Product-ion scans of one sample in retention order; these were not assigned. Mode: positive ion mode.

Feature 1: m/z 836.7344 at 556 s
836.725 (100.0)  563.465 (56.1)  537.449 (46.5)  549.484 (41.1)  565.479 (36.3)  577.516 (27.3)  591.496 (22.0)  819.701 (10.9)  551.501 (7.1)  523.468 (5.4)  491.404 (5.3)  535.435 (2.8)  521.455 (2.7)

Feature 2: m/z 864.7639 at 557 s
864.757 (100.0)  575.501 (96.7)  577.516 (66.6)  565.479 (54.9)  591.497 (48.0)  829.724 (44.5)  547.471 (36.0)  549.486 (34.8)  593.509 (19.2)  847.732 (18.2)  573.486 (15.6)  564.469 (15.2)  603.532 (12.8)  619.525 (8.0)

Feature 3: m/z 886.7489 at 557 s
886.739 (100.0)  851.708 (20.0)  869.714 (17.2)  587.464 (13.7)  575.502 (10.8)  563.464 (10.8)  603.531 (7.9)  615.498 (7.3)  549.487 (5.9)  589.482 (5.6)  599.504 (5.2)  601.517 (4.3)  613.483 (3.0)  184.073 (2.7)

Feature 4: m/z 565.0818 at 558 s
371.055 (100.0)  195.036 (26.7)  329.007 (12.8)  565.083 (8.1)  310.998 (4.8)

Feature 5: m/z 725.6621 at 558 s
725.653 (100.0)  690.633 (25.6)  708.643 (11.4)  426.386 (11.3)  425.386 (10.2)  454.397 (7.9)  494.432 (7.7)  522.461 (7.6)  680.622 (7.4)  508.445 (6.8)  341.297 (6.5)  340.291 (6.3)  424.387 (5.7)  480.409 (5.4)

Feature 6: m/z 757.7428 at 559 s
757.742 (100.0)  100.113 (37.3)  697.590 (10.4)  337.242 (3.5)  338.249 (3.2)  83.087 (2.9)  698.477 (1.7)  383.336 (1.6)  184.073 (1.6)

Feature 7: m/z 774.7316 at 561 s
756.719 (100.0)  184.074 (33.6)  264.268 (16.1)  502.498 (9.4)  519.442 (7.3)  474.468 (7.2)  520.505 (7.1)  262.253 (5.8)  522.526 (5.4)  503.410 (5.2)  505.424 (5.1)  500.482 (4.6)  531.440 (4.3)  236.236 (4.1)

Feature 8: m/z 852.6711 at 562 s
563.501 (100.0)  577.516 (94.4)  195.036 (83.7)  535.469 (65.3)  561.484 (47.4)  852.662 (42.8)  817.726 (34.9)  835.731 (32.4)  565.510 (28.4)  549.486 (28.4)  579.496 (28.4)  551.498 (25.4)  575.504 (16.5)  658.644 (10.6)

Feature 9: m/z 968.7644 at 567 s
933.786 (100.0)  195.036 (74.7)  774.674 (45.6)  774.603 (22.7)  651.536 (19.1)  603.534 (17.0)  184.074 (16.2)  951.790 (12.9)  605.553 (8.2)  883.715 (5.9)  653.543 (5.4)  575.500 (5.4)  629.549 (5.2)  774.738 (4.7)

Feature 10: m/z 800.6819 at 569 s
800.681 (100.0)  782.736 (52.2)  184.074 (11.4)  262.253 (6.9)  500.480 (5.9)  264.270 (4.6)  522.526 (3.9)  533.455 (3.4)  502.496 (3.0)  531.438 (2.8)  783.665 (2.4)  529.428 (2.1)

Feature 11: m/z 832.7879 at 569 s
549.486 (100.0)  815.693 (31.2)  521.457 (28.3)  184.074 (23.0)  523.473 (20.1)  547.475 (19.7)  815.736 (18.2)  575.502 (12.4)  535.492 (10.1)  313.275 (9.5)  545.457 (8.5)  533.473 (8.2)  773.514 (7.9)  100.113 (7.4)

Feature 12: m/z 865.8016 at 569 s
592.502 (100.0)  566.485 (98.6)  578.522 (82.1)  565.483 (53.6)  591.497 (47.0)  577.519 (38.4)  550.489 (23.2)  848.741 (19.1)  594.514 (18.0)  620.530 (17.6)  549.487 (12.7)  593.510 (9.7)  564.472 (7.1)  619.528 (6.4)

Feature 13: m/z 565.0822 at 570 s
371.055 (100.0)  195.037 (27.3)  329.007 (13.7)  565.086 (6.9)  310.997 (4.7)

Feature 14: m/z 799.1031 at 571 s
411.046 (100.0)  217.018 (61.0)  605.074 (30.0)  799.101 (12.9)

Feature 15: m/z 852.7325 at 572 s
852.744 (100.0)  579.497 (45.0)  577.516 (44.6)  565.497 (14.4)  551.501 (12.0)  563.500 (11.1)  835.718 (9.3)  553.448 (8.7)  591.532 (5.2)  551.439 (4.2)  537.486 (3.8)  581.479 (3.5)  607.526 (3.2)  605.544 (2.7)

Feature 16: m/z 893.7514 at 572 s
604.536 (100.0)  576.505 (78.0)  858.760 (51.1)  603.533 (49.0)  575.502 (43.1)  876.768 (22.5)  578.521 (21.6)  594.513 (18.0)  593.507 (13.4)  577.517 (13.0)  620.532 (12.3)  602.520 (7.3)  619.528 (6.3)  592.501 (5.0)

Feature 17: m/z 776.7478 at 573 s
776.739 (100.0)  522.524 (52.0)  758.736 (24.6)  540.534 (19.2)  507.440 (17.1)  505.424 (17.0)  533.454 (12.3)  547.470 (9.6)  494.491 (9.1)  519.440 (8.5)  477.392 (6.6)  479.405 (5.9)  284.294 (5.5)  545.454 (5.5)

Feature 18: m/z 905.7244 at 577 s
606.515 (100.0)  605.510 (57.1)  604.535 (48.8)  603.534 (23.9)  59.063 (14.6)  888.768 (11.6)  576.504 (10.9)  634.548 (10.3)  590.520 (7.4)  575.499 (5.8)  620.535 (5.8)  845.618 (5.8)  630.550 (5.2)  870.756 (5.0)

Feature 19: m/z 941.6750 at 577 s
195.036 (100.0)  941.672 (25.3)  906.762 (13.2)  924.767 (12.8)  604.535 (10.8)  642.515 (9.0)  116.969 (5.2)  603.540 (4.4)  596.476 (4.1)

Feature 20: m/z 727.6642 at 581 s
727.666 (100.0)  692.653 (85.3)  454.397 (19.3)  427.407 (14.7)  426.402 (14.4)  340.293 (14.1)  341.296 (14.1)  482.428 (11.4)  428.409 (10.7)  453.392 (8.9)  510.457 (8.7)  468.410 (7.6)  538.492 (7.4)  524.474 (7.2)

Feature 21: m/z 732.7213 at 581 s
184.074 (100.0)  714.710 (26.0)  369.354 (9.4)  348.365 (6.3)  346.350 (5.6)

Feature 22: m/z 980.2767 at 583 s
980.278 (100.0)  786.600 (29.6)  429.090 (12.3)  503.109 (8.8)  281.051 (8.0)  195.036 (7.4)  355.073 (5.7)  184.072 (3.2)  295.111 (3.1)  415.040 (2.7)  898.751 (2.7)  221.087 (2.7)  341.024 (2.5)  895.723 (1.6)

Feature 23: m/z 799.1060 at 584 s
411.046 (100.0)  217.018 (58.3)  605.072 (30.2)  799.105 (17.1)  587.062 (5.9)  521.453 (5.0)  519.440 (4.2)  547.471 (4.1)

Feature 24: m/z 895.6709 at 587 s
606.553 (100.0)  578.521 (49.4)  605.546 (48.5)  576.504 (45.0)  878.780 (30.5)  860.772 (29.9)  577.516 (25.8)  575.502 (21.9)  580.533 (14.1)  621.537 (12.9)  595.516 (12.4)  579.526 (11.9)  622.542 (11.9)  549.483 (11.8)

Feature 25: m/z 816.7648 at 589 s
547.469 (100.0)  545.454 (71.3)  573.486 (36.8)  575.502 (36.6)  521.456 (29.8)  517.424 (28.2)  519.441 (24.4)  493.425 (23.0)  799.679 (16.3)  571.471 (13.3)  549.488 (12.4)  311.259 (9.4)  599.504 (7.2)  543.439 (5.4)

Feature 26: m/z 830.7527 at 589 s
559.470 (100.0)  533.454 (75.4)  587.502 (46.5)  545.456 (46.3)  547.469 (40.0)  575.499 (39.7)  573.484 (38.0)  813.692 (29.8)  561.482 (28.4)  531.438 (22.9)  519.441 (18.5)  599.500 (12.4)  184.074 (10.4)  507.439 (9.7)

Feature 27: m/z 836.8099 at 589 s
549.487 (100.0)  577.517 (55.6)  88.077 (18.2)  551.503 (9.4)  819.755 (7.2)  537.506 (5.5)  521.455 (4.7)  563.514 (4.1)  523.472 (4.1)

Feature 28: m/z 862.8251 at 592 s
575.503 (100.0)  577.517 (88.1)  603.533 (51.6)  549.487 (44.4)  88.077 (34.3)  845.772 (30.3)  563.520 (23.6)  562.518 (9.8)  563.464 (7.8)  547.472 (7.1)  589.484 (7.0)  591.496 (5.6)  313.274 (4.6)

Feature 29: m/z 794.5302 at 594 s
522.459 (100.0)  523.462 (96.3)  549.479 (60.4)  521.453 (54.3)  548.475 (46.1)  494.429 (42.2)  495.432 (36.6)  551.494 (36.3)  577.510 (34.6)  550.491 (31.6)  576.507 (25.2)  520.444 (21.6)  493.425 (16.9)  547.472 (13.4)

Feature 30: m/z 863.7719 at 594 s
578.522 (100.0)  577.519 (49.5)  550.491 (46.5)  576.507 (27.0)  549.488 (26.6)  846.734 (21.3)  88.077 (14.9)  575.503 (14.1)  604.537 (12.5)  563.518 (6.2)  564.526 (5.8)  590.481 (5.1)  313.276 (4.1)  603.535 (4.1)

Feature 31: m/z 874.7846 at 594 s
100.114 (100.0)  577.518 (43.3)  184.074 (35.2)  575.504 (18.9)  563.504 (15.2)  857.720 (11.0)  83.087 (7.4)  603.530 (5.9)  591.529 (5.7)  871.893 (5.6)  573.480 (4.7)  620.471 (4.6)  839.715 (4.0)

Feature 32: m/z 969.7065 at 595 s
195.037 (100.0)  624.505 (21.8)  623.501 (10.3)  622.489 (7.3)  952.747 (7.3)  116.969 (5.0)  650.520 (4.5)

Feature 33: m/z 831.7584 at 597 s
562.491 (100.0)  576.506 (83.6)  560.476 (67.5)  522.460 (51.0)  561.487 (48.2)  575.503 (35.9)  532.444 (33.5)  559.472 (32.2)  546.459 (31.5)  521.456 (31.0)  814.698 (30.6)  813.785 (30.2)  574.492 (19.7)  534.459 (18.9)

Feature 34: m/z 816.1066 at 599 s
516.513 (100.0)  184.073 (77.1)  547.471 (56.4)  250.253 (16.3)  785.650 (11.1)  545.452 (10.3)  543.439 (9.7)  549.482 (7.0)  798.764 (6.2)  785.672 (6.1)  758.562 (5.4)  517.422 (4.4)  125.000 (4.3)  573.487 (4.1)

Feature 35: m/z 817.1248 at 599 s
547.470 (100.0)  184.073 (22.6)  517.522 (21.0)  549.489 (20.9)  548.482 (17.7)  545.453 (13.8)  543.442 (12.7)  573.492 (10.7)  516.511 (7.9)  551.498 (7.7)  519.443 (6.1)  575.500 (5.8)  313.280 (5.4)  250.254 (4.4)

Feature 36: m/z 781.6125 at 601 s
536.477 (100.0)  510.460 (98.7)  508.446 (85.4)  522.459 (71.1)  509.457 (54.5)  535.472 (46.1)  507.440 (46.0)  564.507 (45.6)  550.491 (43.8)  521.456 (39.9)  538.490 (39.8)  496.444 (38.7)  482.429 (35.0)  524.475 (32.2)

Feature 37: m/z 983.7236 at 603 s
195.036 (100.0)  638.523 (16.1)  637.522 (7.5)  901.723 (6.0)  925.724 (4.5)  116.969 (4.5)  789.628 (4.4)

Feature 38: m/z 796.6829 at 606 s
551.494 (100.0)  523.464 (92.7)  550.490 (84.8)  522.460 (80.8)  525.478 (60.4)  524.475 (58.3)  496.444 (49.3)  497.447 (43.2)  579.525 (39.4)  521.456 (26.7)  549.487 (26.7)  578.522 (26.4)  495.440 (19.3)  553.510 (9.3)

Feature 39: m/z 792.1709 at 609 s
521.463 (100.0)  547.468 (44.4)  651.535 (38.3)  575.508 (34.5)  519.471 (28.1)  184.073 (27.9)  523.453 (18.8)  523.478 (18.8)  493.431 (18.3)  651.513 (15.8)  774.764 (11.5)  519.450 (9.4)  577.529 (4.9)

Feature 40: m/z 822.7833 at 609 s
551.492 (100.0)  550.489 (96.3)  549.481 (76.9)  522.459 (73.0)  523.462 (70.6)  577.509 (63.5)  576.506 (50.6)  548.475 (48.4)  521.457 (29.6)  579.524 (20.7)  605.542 (18.5)  547.472 (16.3)  578.522 (15.7)  575.503 (14.2)

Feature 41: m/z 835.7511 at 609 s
835.750 (100.0)  564.505 (18.2)  576.503 (11.6)  536.475 (10.5)  563.500 (9.3)  535.469 (7.1)  548.474 (6.1)  59.063 (5.7)  575.502 (5.6)  549.479 (4.0)  550.489 (3.9)  577.508 (3.3)  551.495 (3.2)  565.509 (2.8)

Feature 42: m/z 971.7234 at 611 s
195.036 (100.0)  626.520 (71.5)  625.518 (48.1)  624.505 (44.6)  650.522 (28.4)  954.755 (25.9)  971.709 (23.8)  623.503 (21.7)  649.521 (13.3)  698.522 (9.9)  672.503 (8.9)  339.289 (6.8)  116.968 (5.6)  697.524 (5.5)

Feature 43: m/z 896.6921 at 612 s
575.503 (100.0)  625.519 (48.1)  879.742 (43.4)  597.487 (40.4)  573.488 (38.9)  549.488 (25.6)  599.503 (22.2)  623.504 (17.4)  627.534 (14.4)  577.518 (13.8)  601.518 (13.4)  339.291 (11.4)  287.239 (10.5)  311.260 (9.2)

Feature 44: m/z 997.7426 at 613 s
195.037 (100.0)  652.539 (27.5)  650.521 (19.9)  651.534 (16.6)  649.520 (11.6)  980.778 (9.2)  698.520 (6.3)  116.968 (5.3)

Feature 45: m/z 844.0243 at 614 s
535.473 (100.0)  549.488 (99.5)  563.501 (82.0)  537.485 (78.5)  509.455 (60.5)  577.513 (57.6)  523.471 (56.7)  521.458 (42.2)  544.546 (39.5)  826.782 (28.3)  184.072 (25.1)  575.525 (21.1)  573.485 (19.3)  575.498 (13.4)

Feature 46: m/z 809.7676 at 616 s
536.475 (100.0)  538.491 (80.9)  550.491 (72.0)  564.506 (69.5)  535.471 (51.2)  537.487 (41.2)  524.475 (39.9)  510.459 (38.3)  549.487 (33.2)  563.504 (29.5)  509.456 (24.0)  523.471 (21.2)  522.460 (18.3)  578.522 (17.0)

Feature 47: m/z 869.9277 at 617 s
563.502 (100.0)  549.485 (94.0)  535.470 (93.7)  575.502 (84.1)  561.488 (76.3)  589.515 (57.2)  577.519 (47.7)  603.537 (32.3)  598.593 (31.3)  537.497 (23.6)  591.545 (23.0)  547.469 (22.1)  521.461 (18.9)  313.274 (16.5)

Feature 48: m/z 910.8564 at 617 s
589.518 (100.0)  893.756 (89.9)  601.518 (70.1)  611.502 (69.8)  587.501 (47.0)  625.518 (42.2)  613.517 (40.9)  563.501 (36.9)  639.531 (36.3)  892.846 (31.5)  575.502 (30.8)  577.518 (22.4)  637.518 (20.0)  339.289 (18.1)

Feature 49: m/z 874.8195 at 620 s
575.499 (100.0)  605.540 (70.0)  603.531 (61.7)  604.538 (58.2)  574.490 (45.0)  550.491 (38.9)  551.495 (37.3)  857.749 (26.1)  577.512 (24.9)  601.512 (21.0)  576.507 (16.3)  602.523 (16.0)  549.485 (15.3)  573.487 (14.4)

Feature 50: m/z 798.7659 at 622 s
525.477 (100.0)  524.474 (87.8)  553.507 (60.7)  552.507 (50.6)  523.470 (26.7)  551.505 (14.7)  496.442 (8.1)  581.538 (6.8)  497.449 (5.7)

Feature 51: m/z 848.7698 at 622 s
549.482 (100.0)  575.498 (97.0)  577.513 (87.2)  603.529 (70.1)  848.762 (43.6)  831.740 (22.4)  547.470 (10.7)  551.022 (10.0)  265.253 (8.6)  846.046 (6.6)  551.378 (5.0)  550.471 (4.7)  237.222 (4.6)  339.289 (4.6)

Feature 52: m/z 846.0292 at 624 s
577.526 (100.0)  573.484 (88.9)  547.462 (68.2)  575.508 (61.9)  574.491 (56.1)  576.513 (42.3)  547.486 (41.5)  577.503 (38.9)  549.480 (35.2)  523.474 (28.8)  184.069 (26.3)  548.477 (21.1)  563.500 (17.1)  546.563 (16.8)

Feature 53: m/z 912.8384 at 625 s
613.519 (100.0)  575.503 (70.0)  895.772 (65.9)  641.548 (60.1)  894.859 (47.7)  615.533 (38.3)  589.518 (36.3)  601.516 (28.3)  627.533 (27.2)  603.531 (23.5)  877.765 (11.9)  587.502 (10.1)  563.502 (8.9)  339.291 (8.3)

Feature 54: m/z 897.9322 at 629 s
603.530 (100.0)  575.495 (99.3)  577.514 (86.3)  601.515 (80.4)  551.499 (36.4)  549.488 (35.7)  573.486 (30.7)  339.288 (29.4)  598.590 (27.5)  629.544 (25.6)  265.251 (24.9)  605.553 (21.6)  552.506 (14.5)  313.272 (13.9)

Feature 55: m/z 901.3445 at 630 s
601.516 (100.0)  603.531 (78.6)  602.521 (47.8)  604.536 (39.3)  575.503 (21.6)  629.549 (19.5)  884.775 (17.4)  883.773 (13.7)  630.553 (11.8)  577.518 (11.8)  576.507 (11.6)  627.534 (10.9)  339.290 (9.0)  628.537 (7.2)

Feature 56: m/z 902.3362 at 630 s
602.521 (100.0)  604.536 (75.9)  603.530 (58.4)  601.518 (48.9)  884.777 (17.9)  605.541 (17.6)  630.554 (16.5)  576.506 (16.1)  578.522 (10.6)  628.537 (10.6)  629.548 (9.6)  577.515 (9.1)  575.502 (9.0)  885.780 (8.3)

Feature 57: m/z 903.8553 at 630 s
604.530 (100.0)  603.525 (97.5)  605.540 (66.6)  602.521 (50.5)  606.543 (49.2)  886.783 (38.6)  578.516 (19.5)  630.547 (18.4)  577.510 (16.5)  631.554 (14.0)  632.559 (13.6)  601.514 (12.7)  629.541 (11.3)  579.523 (10.5)

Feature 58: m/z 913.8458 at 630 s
604.537 (100.0)  614.521 (76.5)  590.521 (72.8)  896.774 (58.7)  603.532 (51.5)  589.516 (41.4)  592.536 (36.7)  613.516 (36.5)  628.536 (25.0)  895.865 (25.0)  591.534 (21.2)  578.519 (16.7)  339.289 (15.1)  640.532 (13.2)

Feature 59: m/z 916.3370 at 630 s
916.339 (100.0)  611.877 (50.9)  612.883 (38.8)  613.892 (15.3)  59.062 (11.2)  616.536 (11.0)  633.635 (7.9)  615.531 (7.2)  605.537 (5.4)  632.631 (5.0)  897.872 (4.8)  610.868 (4.4)  630.556 (4.3)  617.540 (4.2)

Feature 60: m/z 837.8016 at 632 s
564.507 (100.0)  563.503 (48.5)  538.492 (47.6)  578.522 (44.5)  552.506 (37.1)  566.522 (32.3)  550.492 (30.8)  537.488 (26.3)  577.519 (19.3)  551.505 (19.0)  565.519 (16.4)  549.487 (15.7)  592.536 (15.0)  536.476 (10.4)

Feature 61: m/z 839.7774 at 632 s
839.777 (100.0)  565.506 (22.3)  566.515 (18.9)  564.507 (10.7)  552.502 (8.3)  539.494 (7.5)  580.527 (7.3)  579.524 (6.8)  538.491 (6.8)  540.498 (5.7)  553.508 (5.5)  567.528 (5.5)  578.523 (5.2)  554.511 (4.9)

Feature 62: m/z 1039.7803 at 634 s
195.035 (100.0)  1039.782 (83.5)  631.562 (15.7)  881.753 (15.0)  677.559 (7.1)  649.523 (5.2)  116.967 (4.1)

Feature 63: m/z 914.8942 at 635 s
615.533 (100.0)  603.534 (51.6)  897.787 (25.9)  589.519 (22.7)  629.548 (19.9)  577.518 (16.6)  617.550 (15.6)  641.549 (13.4)  591.533 (12.7)  601.518 (12.2)  627.534 (6.1)  896.875 (5.8)  643.564 (5.6)  879.780 (5.5)

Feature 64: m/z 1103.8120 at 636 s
195.037 (100.0)  1103.812 (94.0)  909.774 (25.1)  116.968 (7.3)

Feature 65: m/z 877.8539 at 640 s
578.517 (100.0)  577.514 (78.4)  604.534 (77.5)  603.531 (54.4)  606.550 (34.4)  576.505 (31.5)  575.502 (18.7)  605.550 (17.4)  860.775 (14.3)  580.533 (8.0)  552.506 (6.7)  874.986 (5.4)  265.253 (5.3)  579.532 (4.8)

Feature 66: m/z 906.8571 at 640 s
606.542 (100.0)  605.539 (76.6)  607.545 (63.2)  604.535 (34.3)  889.802 (9.5)  603.526 (9.0)  580.527 (4.9)  579.524 (4.9)  632.558 (4.8)

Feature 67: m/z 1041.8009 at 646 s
195.036 (100.0)  1041.798 (91.8)  959.799 (35.2)  116.968 (5.4)

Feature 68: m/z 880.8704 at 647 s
579.524 (100.0)  607.555 (90.9)  578.520 (86.1)  606.551 (80.9)  580.535 (79.8)  581.539 (79.0)  577.517 (36.9)  605.549 (29.9)  552.506 (10.9)  553.509 (9.9)  863.795 (6.2)  551.499 (5.3)  877.991 (4.8)  593.539 (4.2)

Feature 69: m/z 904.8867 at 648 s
605.545 (100.0)  603.530 (71.8)  577.515 (51.8)  631.562 (49.6)  887.803 (16.3)  604.542 (13.5)  633.580 (6.8)  607.161 (6.6)  265.253 (6.0)  901.928 (5.3)

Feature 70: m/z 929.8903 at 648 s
606.552 (100.0)  630.552 (69.0)  605.549 (65.7)  628.537 (43.8)  629.550 (37.1)  912.807 (34.2)  604.538 (26.3)  627.533 (22.4)  603.534 (14.1)  656.568 (14.0)  578.521 (13.8)  289.253 (12.4)  339.290 (8.3)  894.796 (8.3)

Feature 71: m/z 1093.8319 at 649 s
195.036 (100.0)  1093.838 (93.0)  1028.834 (13.7)  935.809 (9.5)  1028.871 (9.4)  820.737 (7.8)  899.746 (5.8)  116.969 (5.6)  1058.682 (5.1)  879.838 (4.6)

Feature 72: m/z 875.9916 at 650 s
576.507 (100.0)  604.534 (59.6)  575.502 (57.2)  603.532 (24.0)  578.521 (20.5)  577.519 (18.6)  602.524 (16.1)  858.763 (10.5)  551.505 (9.3)  579.536 (6.7)  601.519 (6.5)

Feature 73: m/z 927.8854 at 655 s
604.537 (100.0)  628.538 (63.6)  603.534 (47.7)  910.794 (38.1)  627.535 (33.3)  606.551 (17.0)  602.524 (8.2)  339.288 (8.0)  630.552 (8.0)  340.292 (6.7)  626.517 (6.6)  654.554 (6.6)  911.789 (6.5)  605.558 (6.3)

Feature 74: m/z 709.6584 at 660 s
59.063 (100.0)  700.926 (40.8)  177.112 (32.1)  701.450 (28.5)  195.036 (21.9)  133.087 (21.3)  371.357 (12.9)  89.061 (12.1)  707.141 (9.3)  648.406 (8.9)  397.247 (8.7)  590.876 (8.5)  370.349 (8.4)  131.068 (7.3)

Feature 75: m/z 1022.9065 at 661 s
1022.902 (100.0)  937.820 (25.1)  1005.873 (8.0)  659.595 (5.3)  683.589 (5.1)  369.354 (3.8)  631.567 (3.7)  962.799 (3.7)  683.612 (3.3)  655.579 (2.9)  370.357 (2.8)  681.578 (2.8)  655.555 (2.6)  605.568 (2.4)

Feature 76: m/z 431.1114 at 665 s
237.083 (100.0)  195.036 (72.9)  116.969 (18.9)  431.111 (7.3)

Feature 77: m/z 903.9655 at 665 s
604.538 (100.0)  603.535 (56.0)  886.788 (8.2)  630.551 (5.5)  578.521 (4.2)

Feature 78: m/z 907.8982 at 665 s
606.551 (100.0)  608.566 (77.9)  605.547 (76.8)  607.564 (57.6)  634.583 (54.2)  578.521 (48.4)  577.518 (33.2)  633.581 (31.2)  580.537 (20.3)  636.601 (13.6)  579.534 (11.7)  550.492 (7.4)  662.616 (6.7)  890.824 (6.5)

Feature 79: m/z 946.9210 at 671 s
647.593 (100.0)  673.611 (48.5)  645.579 (35.3)  577.517 (34.1)  619.564 (34.0)  659.596 (33.5)  591.532 (33.5)  675.627 (28.2)  563.502 (27.7)  633.579 (26.4)  603.533 (25.1)  605.548 (24.4)  631.564 (23.8)  661.611 (23.5)

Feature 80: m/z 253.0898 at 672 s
195.037 (100.0)  116.969 (85.3)  59.063 (46.5)  253.089 (11.4)  134.979 (7.4)

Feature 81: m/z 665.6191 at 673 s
665.619 (100.0)  656.903 (37.1)  177.113 (15.7)  133.085 (13.1)  301.286 (11.8)  566.574 (11.6)  89.061 (7.8)  383.371 (7.5)  301.299 (7.2)  630.528 (7.0)  370.363 (6.2)  648.434 (5.9)  635.393 (5.8)  383.361 (5.4)

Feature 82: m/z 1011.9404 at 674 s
688.630 (100.0)  994.885 (69.1)  712.630 (57.7)  687.627 (46.8)  628.536 (31.8)  711.626 (23.5)  660.599 (21.9)  627.532 (20.1)  656.567 (12.8)  659.597 (12.7)  976.876 (11.8)  714.639 (11.7)  740.661 (9.3)  662.610 (9.0)

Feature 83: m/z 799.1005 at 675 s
411.046 (100.0)  369.352 (56.5)  217.018 (53.8)  605.076 (29.1)  799.106 (12.7)  587.059 (4.4)

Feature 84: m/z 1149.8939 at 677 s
195.036 (100.0)  991.857 (27.8)  955.816 (17.8)  961.887 (7.9)  965.839 (7.2)  116.968 (5.8)  955.763 (5.7)  1067.934 (4.5)  939.816 (4.2)

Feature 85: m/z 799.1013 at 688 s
411.046 (100.0)  217.018 (60.1)  605.074 (30.7)  799.103 (18.7)  587.064 (4.8)

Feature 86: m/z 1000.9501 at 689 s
701.639 (100.0)  603.531 (54.1)  715.656 (18.3)  589.517 (17.5)  983.890 (12.5)  687.626 (9.4)  617.547 (9.4)  729.673 (7.8)  675.623 (5.8)  575.503 (5.0)  673.608 (4.7)

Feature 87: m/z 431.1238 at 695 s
237.084 (100.0)  195.036 (76.3)  116.968 (19.4)

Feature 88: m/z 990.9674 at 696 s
691.646 (100.0)  690.643 (92.0)  604.536 (57.0)  605.539 (49.7)  689.639 (37.1)  603.533 (23.7)  717.664 (17.1)  578.521 (12.9)  577.514 (11.1)  579.523 (10.4)  716.660 (10.1)  719.679 (9.6)  973.905 (9.0)  576.503 (7.2)

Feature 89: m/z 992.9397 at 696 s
992.933 (100.0)  692.649 (21.2)  691.646 (17.7)  693.653 (13.6)  605.540 (8.8)  606.538 (8.4)  690.645 (8.1)  604.537 (4.9)  607.547 (4.5)  689.647 (2.4)  579.522 (2.1)  719.673 (2.1)  578.518 (1.8)  717.667 (1.7)

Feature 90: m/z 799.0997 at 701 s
411.047 (100.0)  217.018 (61.0)  605.073 (29.3)  799.098 (15.2)

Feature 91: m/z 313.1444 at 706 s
149.023 (100.0)  91.055 (70.0)  205.084 (33.5)  295.087 (16.1)  269.035 (14.1)  105.028 (12.0)  121.030 (9.5)  296.235 (7.4)  195.035 (5.5)  256.093 (5.0)  239.067 (4.8)  221.122 (4.6)

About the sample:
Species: Homo sapiens
Strain: Huh-7
Material: cultured liver cells
Method: positive mode QTOF
Study: Metabolomics Workbench ST000665 - GNPS - Nonalcoholic fatty liver disease (NAFLD) Studies
Keywords: Metabolomics Workbench, ST000665, MS analysis
